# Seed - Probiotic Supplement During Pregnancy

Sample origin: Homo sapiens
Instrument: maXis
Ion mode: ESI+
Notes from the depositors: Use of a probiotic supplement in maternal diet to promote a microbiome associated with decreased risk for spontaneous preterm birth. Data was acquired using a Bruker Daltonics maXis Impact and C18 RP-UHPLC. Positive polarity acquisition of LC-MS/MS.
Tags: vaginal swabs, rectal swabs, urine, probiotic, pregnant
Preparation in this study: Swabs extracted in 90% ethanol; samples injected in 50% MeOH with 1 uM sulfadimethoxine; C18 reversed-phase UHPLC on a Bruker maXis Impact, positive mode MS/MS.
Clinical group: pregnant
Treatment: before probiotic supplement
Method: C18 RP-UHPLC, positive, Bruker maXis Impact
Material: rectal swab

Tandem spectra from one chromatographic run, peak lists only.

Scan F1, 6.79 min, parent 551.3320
- major: 551.3307
- minor: 89.0606	102.0674	121.0650	133.0861	165.0926	247.2074	331.1745	419.2270	488.2610	508.2743	548.3212	548.8254	549.3255

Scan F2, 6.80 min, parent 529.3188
- major: 529.3177
- minor: 89.0597	121.0652	133.0863	177.1123	247.2080	486.2643	526.3085	526.8118	527.3112

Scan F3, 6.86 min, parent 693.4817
- major: 693.4814
- minor: 133.0866	379.1574	661.3990	661.9051	690.4221	690.9221	691.4230	691.9227

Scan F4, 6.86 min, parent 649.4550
- major: 649.4549
- minor: 337.1063	617.3715	646.3901	646.8964	647.3990

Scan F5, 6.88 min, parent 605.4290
- major: 605.4283
- minor: 307.2255	319.2269	602.8589	603.3760

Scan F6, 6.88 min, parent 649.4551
- major: 649.4543
- minor: 133.0878	337.1077	646.3945	646.8960	647.3986	647.9034

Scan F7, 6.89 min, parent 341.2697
- major: 341.2685
- minor: 91.0544	105.0342	163.0773	321.2147

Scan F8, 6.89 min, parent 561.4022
- major: 561.4020
- minor: 133.0852

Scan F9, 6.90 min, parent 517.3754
- major: 517.3761
- minor: 516.3268	516.8249

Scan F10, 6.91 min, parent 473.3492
- major: 473.3490
- minor: 427.3254

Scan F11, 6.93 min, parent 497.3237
- major: 497.3232
- minor: 89.0612	98.9850	102.0671	133.0889	155.0125	173.0219	177.1161	379.1629	397.1766	415.1848	433.1985	494.3157	494.8153	495.3199

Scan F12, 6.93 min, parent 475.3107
- major: 473.3490	475.3094

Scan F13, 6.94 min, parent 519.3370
- major: 517.3754	519.3362
- minor: 516.3295	516.8308

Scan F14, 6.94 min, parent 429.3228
- major: 429.3224
- minor: 133.0874	386.1811

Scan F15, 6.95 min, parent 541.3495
- major: 541.3503
- minor: 89.0611	133.0872	538.3402	538.8453	539.3091	539.3541

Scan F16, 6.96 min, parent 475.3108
- major: 473.3496	475.3098
- minor: 472.3010	472.8055

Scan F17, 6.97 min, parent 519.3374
- major: 517.3752	519.3366
- minor: 89.0611	133.0874	177.1138	516.3325	516.8328

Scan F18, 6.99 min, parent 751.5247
- major: 751.5245

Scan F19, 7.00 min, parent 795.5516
- major: 795.5510

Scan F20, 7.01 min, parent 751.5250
- major: 751.5248

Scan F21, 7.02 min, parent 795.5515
- major: 795.5513

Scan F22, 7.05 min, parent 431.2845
- major: 429.3222	431.2833
- minor: 73.0306	83.0872	89.0621	95.0843	133.0865	153.1329	189.0437	211.1149	255.2115	271.2063	273.2227	277.0988	355.2144	406.7579	428.2704	428.7757

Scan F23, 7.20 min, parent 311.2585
- major: 311.2581
- minor: 145.0207	149.0594

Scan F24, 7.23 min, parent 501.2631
- major: 215.0446	371.1272	445.1997	499.3643	501.2625
- minor: 123.1195	325.1976	327.1341	343.1311	372.1279	389.1335	399.1888	401.2107	427.1922	428.1935	443.3349	446.2009	498.3294

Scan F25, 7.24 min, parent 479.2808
- major: 137.0001	200.9953	219.0068	477.3195
- minor: 85.1010	107.0849	109.0078	133.0868	173.0010	191.0084	220.0107	237.0158	275.0690	283.1845	293.0772	349.1406	359.1847	476.3131

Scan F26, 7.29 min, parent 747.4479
- major: 445.2362	446.2399
- minor: 259.0362	315.0997	389.1727	390.1756	447.2409

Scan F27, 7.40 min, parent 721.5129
- major: 721.5132
- minor: 317.2148	367.1924	719.4410

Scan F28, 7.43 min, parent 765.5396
- major: 765.5389
- minor: 133.0876	337.1104	395.2040	451.2650	452.2745	761.9487	762.5496	762.8255	763.4771	763.5552

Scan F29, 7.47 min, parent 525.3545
- major: 525.3544
- minor: 85.1029	89.0597	133.0855	227.1320	262.9286	523.3218

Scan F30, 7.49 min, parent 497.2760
- major: 497.2751
- minor: 98.9821	155.0112	267.1657	273.1808	285.1770	293.1394	295.1495	303.1858	367.1396	367.2109	385.1470	395.2063	396.2096	423.2043	441.2130	442.2160	495.3494

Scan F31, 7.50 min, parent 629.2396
- major: 261.1109	409.1271	629.2405
- minor: 133.0868	149.0616	189.0195	262.1142	287.0902	410.1307	479.3136	497.2805	507.2024	508.2042	626.3369	626.4072	626.6760	627.0115	627.4155

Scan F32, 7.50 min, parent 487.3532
- major: 423.3299	469.3359	470.3372
- minor: 107.0861	137.1325	163.1480	219.1373	285.1859	331.1969	373.2388	381.2866	381.3178	382.3279	405.3122	424.3323	427.3296	471.3482	485.3328

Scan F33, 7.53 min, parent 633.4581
- major: 630.2401	631.4222	633.4594
- minor: 127.1110	261.1126	262.1150	263.1199	409.1284	410.1291	630.4060	631.2494	631.3245

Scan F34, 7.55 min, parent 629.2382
- major: 261.1126	409.1262	629.2383
- minor: 189.0152	262.1141	263.1176	410.1314	507.1987	508.2038	626.0053	626.3378	626.3940	626.4589	627.0069	627.3434	627.3908	627.4489

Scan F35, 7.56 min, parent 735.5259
- major: 735.5255
- minor: 365.1423	437.2120	615.4240	616.4335	617.4313	732.4872	733.4664	733.5244	733.9567

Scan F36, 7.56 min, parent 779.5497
- major: 779.5540
- minor: 776.5143	777.4872	777.5240	777.9921

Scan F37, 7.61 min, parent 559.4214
- major: 559.4203
- minor: 527.3576	556.3744	557.2936	557.4005

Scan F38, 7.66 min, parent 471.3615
- major: 471.3678
- minor: 81.0702	83.0839	95.0895	221.1547	251.1779	365.3217	366.3132	367.3008	383.3312	384.3401	408.3366	425.3427	426.3464	453.3382	454.3440	455.3435	469.3517

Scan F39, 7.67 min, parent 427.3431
- major: 427.3420
- minor: 107.0872	109.0315	125.0993	145.1042	151.0768	179.0714	197.0808	207.0656	225.0773

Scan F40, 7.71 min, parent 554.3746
- major: 554.3749
- minor: 161.1386	233.0991	261.1104	510.2931	517.3359	521.3226	551.3666	551.6335

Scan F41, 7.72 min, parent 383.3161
- major: 381.3340	383.3165
- minor: 111.0383	127.0342	129.0489	363.3197

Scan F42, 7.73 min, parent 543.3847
- major: 117.0922	448.2939	505.3426	541.3112	541.3749

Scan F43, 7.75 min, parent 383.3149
- major: 381.3298	383.3156
- minor: 111.0380	121.1021	127.0310	129.0486

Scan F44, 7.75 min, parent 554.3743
- major: 554.3751
- minor: 303.2324	340.3149	551.3822	551.4530	551.6254	552.3395	552.3920	552.4234

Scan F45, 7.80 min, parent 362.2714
- major: 318.2794	362.2717
- minor: 107.0849	153.0602	218.1572	232.1716	262.2218	264.1998	265.2039	274.2199	319.2820	344.2626

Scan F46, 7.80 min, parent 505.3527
- major: 505.3515
- minor: 337.1660	502.3801	503.3383	503.3783

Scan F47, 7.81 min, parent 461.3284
- major: 458.3540	461.3275
- minor: 123.1172	293.1362	383.3156	459.3486

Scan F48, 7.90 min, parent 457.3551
- major: 457.3534
- minor: 107.0883	109.1032	123.1169	133.1001	191.1806	421.3465	455.3254

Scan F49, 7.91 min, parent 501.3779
- major: 501.3756
- minor: 149.0982	498.3683	499.3658

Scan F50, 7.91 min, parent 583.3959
- major: 583.3952
- minor: 80.9495	419.2579	581.3434	581.3979

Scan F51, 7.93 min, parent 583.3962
- major: 583.3942
- minor: 177.1277	580.4355	581.3869

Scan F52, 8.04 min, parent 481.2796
- major: 481.2784
- minor: 351.1445	425.2133	479.3017	479.3470

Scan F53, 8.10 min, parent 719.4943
- major: 719.4953
- minor: 716.4549	717.4738

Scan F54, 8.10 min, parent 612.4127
- major: 609.3412	612.4186
- minor: 276.3166	317.1727	609.4349	609.8436	610.3494	610.4222

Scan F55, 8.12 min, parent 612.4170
- major: 612.4162
- minor: 283.2679	284.2634	609.3394	609.4240	609.9243	610.3489	610.4316

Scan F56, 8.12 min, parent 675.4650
- major: 365.1375	672.9478	675.4672
- minor: 337.1012	672.4361	672.4846	673.3927	673.4852

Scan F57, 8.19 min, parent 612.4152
- major: 612.4161
- minor: 259.0384	269.1394	275.0312	301.2130	315.0986	315.1549	389.1748	477.3123	595.4304	609.3415	609.3901	609.4665	610.3455	610.4161	610.5065

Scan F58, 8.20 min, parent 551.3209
- major: 551.3216
- minor: 313.2041	393.1880	395.2032	421.1815	422.1890	449.2523	450.2583	451.2700	452.2687	477.2464	478.2498	479.2548	493.2490	495.2572	496.2672	549.3015	549.3803

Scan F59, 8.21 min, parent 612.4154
- major: 612.4160
- minor: 133.0981	551.3174	552.3211	609.3434	609.4541	609.8444	610.3460	610.4128

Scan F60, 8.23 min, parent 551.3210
- major: 551.3226
- minor: 393.1914	394.1952	421.1818	449.2555	450.2570	451.2646	452.2699	477.2491	478.2514	495.2598	496.2576	519.3051	548.3558	549.3082	549.3716
